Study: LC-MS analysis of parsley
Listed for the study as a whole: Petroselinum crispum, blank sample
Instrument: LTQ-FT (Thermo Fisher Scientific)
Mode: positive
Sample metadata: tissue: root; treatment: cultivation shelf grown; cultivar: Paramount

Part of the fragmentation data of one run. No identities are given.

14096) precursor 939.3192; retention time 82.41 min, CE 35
strong (>30%): 801.2615
medium (5-30%): 631.5831 632.6421 634.9376 663.1717 680.3028 681.2014 773.6782 775.4450 783.0981 792.5839 800.2371 802.3833 819.1301 903.5405 921.4053 922.6223
weak (<5%): 755.3395 793.7425

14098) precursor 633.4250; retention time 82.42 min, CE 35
strong (>30%): 573.5093 597.5351 615.5498
medium (5-30%): 288.3457 349.4081 426.4716 437.5320 447.4351 459.3941 476.3074 485.3919 499.5393 538.5820 556.5057 579.6125 580.6058 598.4901 613.8138 614.5662
weak (<5%): 385.2882 386.2877 410.2972 412.4485 413.4766 514.5387 587.5051

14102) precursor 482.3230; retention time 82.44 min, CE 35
strong (>30%): 183.9891 464.4101

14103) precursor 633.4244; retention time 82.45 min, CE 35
strong (>30%): 573.4842 597.5593 615.5049
medium (5-30%): 288.3054 349.3604 386.4013 426.3672 437.4156 447.4326 459.4889 476.4075 485.5409 515.4492 538.4547 556.4706 580.5393 587.5407 598.5101 614.5888
weak (<5%): 412.4319 421.4729 473.5154 555.4528

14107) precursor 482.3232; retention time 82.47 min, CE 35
strong (>30%): 184.0194 464.3839

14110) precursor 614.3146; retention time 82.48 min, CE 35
strong (>30%): 361.0908 595.4829 596.3897
medium (5-30%): 267.1615 325.2308 371.1948 372.3255 384.9085 387.1476 399.1082 411.1625 412.3149 422.9139 447.9973 456.1951 465.1832 468.1723 478.4629 481.2225 484.1813 493.5024 496.9146 501.3787 513.1508 539.8805 549.4575 550.5228 553.2889 554.3560 555.4985 558.0662 567.8002 569.5130 573.2106 581.1836 604.7643

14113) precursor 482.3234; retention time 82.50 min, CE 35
strong (>30%): 184.1269 464.4731

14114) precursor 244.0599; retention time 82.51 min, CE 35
strong (>30%): 202.2545 203.0265 215.9646 226.0904 227.2355
medium (5-30%): 105.0275 131.0133 135.1280 145.9436 147.1202 148.0249 149.0352 149.9847 160.1385 168.1011 170.7958 174.1936 176.1320 180.9567 183.0109 184.1115 188.0811 197.9776 199.1242 201.1410 211.9951 220.9387 229.2450
weak (<5%): 95.0774 112.0928 120.9613 172.0027

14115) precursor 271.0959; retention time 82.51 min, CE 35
strong (>30%): 202.9902 203.9915

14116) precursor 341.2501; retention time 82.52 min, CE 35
strong (>30%): 323.2344
medium (5-30%): 247.3123
weak (<5%): 135.0400

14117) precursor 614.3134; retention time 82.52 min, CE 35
strong (>30%): 595.5289 596.3846
medium (5-30%): 282.3442 293.2154 327.2324 360.9076 371.1586 383.4721 385.2919 399.0952 412.3522 427.0587 430.4216 435.4609 441.4288 445.1892 451.3690 458.3718 460.4402 478.7871 490.2836 501.4123 502.6547 511.2797 522.5175 545.8080 548.9240 551.5306 552.5203 555.4196 567.6910 568.5658 577.4127 578.3622 597.3018 605.1464

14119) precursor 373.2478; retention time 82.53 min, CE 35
strong (>30%): 341.3416 356.3220
medium (5-30%): 203.0141 220.0644 282.2218 290.3077 313.2826 314.2714 323.3372 324.2956 330.3430 338.3214 345.3851 354.4081
weak (<5%): 184.1067 258.1702 287.2038 328.2975

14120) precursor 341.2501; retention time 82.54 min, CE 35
strong (>30%): 323.2507
weak (<5%): 135.1180

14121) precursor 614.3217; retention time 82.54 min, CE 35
strong (>30%): 568.0997 577.2521 595.4802 596.4457 597.3866
medium (5-30%): 283.3447 361.0954 363.3013 371.1584 378.9097 403.3782 411.2167 412.2534 451.2277 456.2798 465.0851 468.3829 478.8789 480.7101 500.5479 501.5101 502.5511 522.8090 538.4891 539.6281 540.9998 551.4594 553.2319 554.0850 555.0350 557.6028 575.7390 582.0121 584.5529 599.6835 605.1971

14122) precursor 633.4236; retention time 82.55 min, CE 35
strong (>30%): 573.5718 597.5701 598.5191 615.5089
medium (5-30%): 288.3253 349.2756 350.3624 363.2728 387.4365 399.2737 403.3711 426.2765 427.4178 437.3239 446.5203 447.4529 458.4684 459.4437 460.4819 469.5250 473.5466 475.7123 476.5035 485.5342 486.5541 498.3902 499.5609 500.4924 514.8060 516.5200 538.5747 556.5444 574.6713 580.6367 602.5116 616.5444

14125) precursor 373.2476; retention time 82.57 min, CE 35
strong (>30%): 203.0945 313.2815 341.2499 356.2962
medium (5-30%): 290.3082 295.3023 314.3143 323.2635 324.2443 328.2105 330.2945 338.2354 345.3781 354.3476
weak (<5%): 220.1307 258.2586 282.2491 287.2889 312.3066

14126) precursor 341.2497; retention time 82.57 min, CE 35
strong (>30%): 323.2734
weak (<5%): 247.2751 324.2675

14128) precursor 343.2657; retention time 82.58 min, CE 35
strong (>30%): 325.2994
medium (5-30%): 307.2611 326.3268

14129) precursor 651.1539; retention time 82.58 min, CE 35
strong (>30%): 271.0563 519.1402
medium (5-30%): 565.1896 632.7208 633.5251

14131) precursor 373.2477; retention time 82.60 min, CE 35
strong (>30%): 341.2725 356.3183
medium (5-30%): 203.0807 282.2336 290.3401 295.2003 313.2944 314.3763 323.3133 324.3380 328.3301 330.2947 338.2928 345.3494 354.3937
weak (<5%): 220.0869 230.0296 258.1722 287.2473 296.3023

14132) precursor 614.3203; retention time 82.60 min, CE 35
strong (>30%): 412.4029 595.4550 596.5504
medium (5-30%): 327.0136 335.1544 355.3318 360.0851 361.0369 371.3663 372.1442 393.4462 395.4859 396.9447 411.2519 453.3901 457.4559 471.4037 478.4784 498.1613 500.3495 502.4363 517.8870 525.0461 526.4459 534.5289 542.6511 553.7146 565.3834 567.5859 569.4661 573.1794 577.7522 578.5658 581.4806 582.4355 597.6366

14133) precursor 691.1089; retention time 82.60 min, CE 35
strong (>30%): 510.2404 646.6275 672.5081 673.6074
medium (5-30%): 267.9920 287.3118 319.3685 346.4230 426.3090 443.5193 445.2027 448.4804 482.5055 496.5130 504.4562 505.5201 516.2936 520.4843 529.5854 533.5062 553.4506 561.5142 562.4466 569.8391 578.8478 589.3729 593.8839 596.9792 622.1674 625.4680 628.6010 631.0793 647.5665 648.6105 659.9426 674.4443

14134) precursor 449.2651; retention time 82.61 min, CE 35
strong (>30%): 337.3168 431.2671
medium (5-30%): 169.0509 245.1804 271.0231 391.4206 413.2867 419.2935 421.3135 434.3111
weak (<5%): 361.2494 414.1895 420.2820 432.4528

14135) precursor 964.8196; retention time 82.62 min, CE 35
strong (>30%): 518.7610 625.7711 823.1865 826.2778 877.0270 904.2692 946.1985 946.8958 947.7791 956.0630
medium (5-30%): 337.1934 460.9454 471.3120 480.5218 483.5895 521.7936 588.2601 605.7092 640.4722 658.1787 678.9254 684.4711 693.5771 697.8561 701.8292 780.6978 786.3603 809.4168 816.9727 835.3588 847.0859 852.3802 918.1147 919.3193 928.4708 935.9763

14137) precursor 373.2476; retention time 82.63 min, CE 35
strong (>30%): 203.0776 341.2745 356.3221 357.3237
medium (5-30%): 204.1407 220.1584 282.2513 290.2963 295.1728 296.3505 313.2548 314.3015 323.2708 324.2723 325.3525 330.2938 338.2571 339.3192 342.4013 345.3866 355.4360
weak (<5%): 287.2912 328.3586

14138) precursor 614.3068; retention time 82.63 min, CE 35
strong (>30%): 411.4196 412.3710 478.6902 595.4551 596.4063
medium (5-30%): 321.0685 324.8172 361.2717 385.3148 393.1246 401.8207 419.4486 436.2387 443.4083 444.2590 475.8583 482.3729 483.4547 488.7020 497.5150 499.8509 500.7393 545.4316 546.1736 551.3284 554.9177 555.8325 568.5132 569.4115 578.2895 579.2916 581.0414 582.5465 597.3676 604.9926 611.1145

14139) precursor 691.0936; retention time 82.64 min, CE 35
strong (>30%): 510.3532 672.5927 673.6165
medium (5-30%): 340.3022 345.1957 347.6780 418.5000 430.0386 433.3739 448.4647 449.4084 487.2001 489.0580 496.5189 498.1848 503.1304 511.4741 516.8963 520.2880 521.4728 533.6008 548.8289 562.7007 577.0128 589.0126 591.6050 592.3896 609.8563 615.7673 617.8957 621.8970 631.6869 640.5309 644.7491 646.9264 662.8360

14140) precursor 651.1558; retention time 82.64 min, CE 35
strong (>30%): 271.0961 519.2426
medium (5-30%): 633.4677
weak (<5%): 565.2585

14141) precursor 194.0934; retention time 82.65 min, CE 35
strong (>30%): 178.9731
medium (5-30%): 162.0212 163.0683
weak (<5%): 164.9973

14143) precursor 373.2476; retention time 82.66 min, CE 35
strong (>30%): 203.0729 341.2831 356.3105
medium (5-30%): 220.1093 282.2416 290.2070 295.2822 296.2924 313.2922 314.3011 323.2324 324.2778 325.2672 330.3313 338.3091 339.2706 342.3828 345.2982 357.2782
weak (<5%): 204.1536 258.1939 302.2923 328.3406

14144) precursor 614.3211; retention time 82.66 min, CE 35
strong (>30%): 411.1914 412.1952 569.4998 570.3466 582.3217 595.5074 596.5336 597.6802
medium (5-30%): 295.3172 344.2972 354.8113 361.1369 371.2642 393.4804 417.8361 419.4064 434.1119 455.5433 463.5193 467.3390 496.4669 501.5445 512.3060 520.7251 528.7520 533.2596 538.5267 539.3740 551.4417 553.0714 554.5124 567.7130 568.4582 572.4417 578.9390 581.6296

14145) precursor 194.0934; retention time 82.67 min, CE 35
strong (>30%): 179.0309
medium (5-30%): 162.0139 163.0299
weak (<5%): 164.9965

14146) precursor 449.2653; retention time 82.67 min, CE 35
strong (>30%): 337.3842 431.2116
medium (5-30%): 169.0607 245.2077 270.9865 389.4268 417.1450 421.3217 430.4425
weak (<5%): 263.2644 316.3836 413.3561

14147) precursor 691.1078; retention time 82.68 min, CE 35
strong (>30%): 672.5912 673.6266
medium (5-30%): 246.0555 286.1487 297.2617 367.8553 384.9145 408.2719 414.9171 417.7557 427.3803 447.9639 449.3702 460.3971 464.4609 496.4667 500.3393 503.3835 510.7961 520.7750 528.9548 543.6920 561.6398 591.5839 606.6741 621.0255 626.6439 644.5569 645.5731 649.8480 654.4627 656.5480 658.5089 659.3776 661.3303 674.5707

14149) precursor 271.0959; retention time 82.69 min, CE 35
strong (>30%): 203.0104

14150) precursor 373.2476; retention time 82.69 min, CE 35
strong (>30%): 203.0938 313.1239 341.3156 356.3219 357.2765
medium (5-30%): 204.1651 220.1654 282.2748 290.2765 295.1598 296.2781 314.3072 323.3593 324.2930 325.3558 330.2736 338.2860 342.3225 345.3259 355.4413
weak (<5%): 230.1448 287.3145 302.3018 339.3110

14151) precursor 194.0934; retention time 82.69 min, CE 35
strong (>30%): 179.0207
medium (5-30%): 162.0361 163.0728
weak (<5%): 165.0145

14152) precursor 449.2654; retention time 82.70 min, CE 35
strong (>30%): 337.3705 431.3466
medium (5-30%): 168.9112 271.0492 417.2389 430.3982
weak (<5%): 391.1890 413.3504

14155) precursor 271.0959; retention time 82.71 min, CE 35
strong (>30%): 202.9875

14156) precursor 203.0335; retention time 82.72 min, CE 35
strong (>30%): 147.0709 174.9598
medium (5-30%): 131.0345 158.9820
weak (<5%): 185.0952
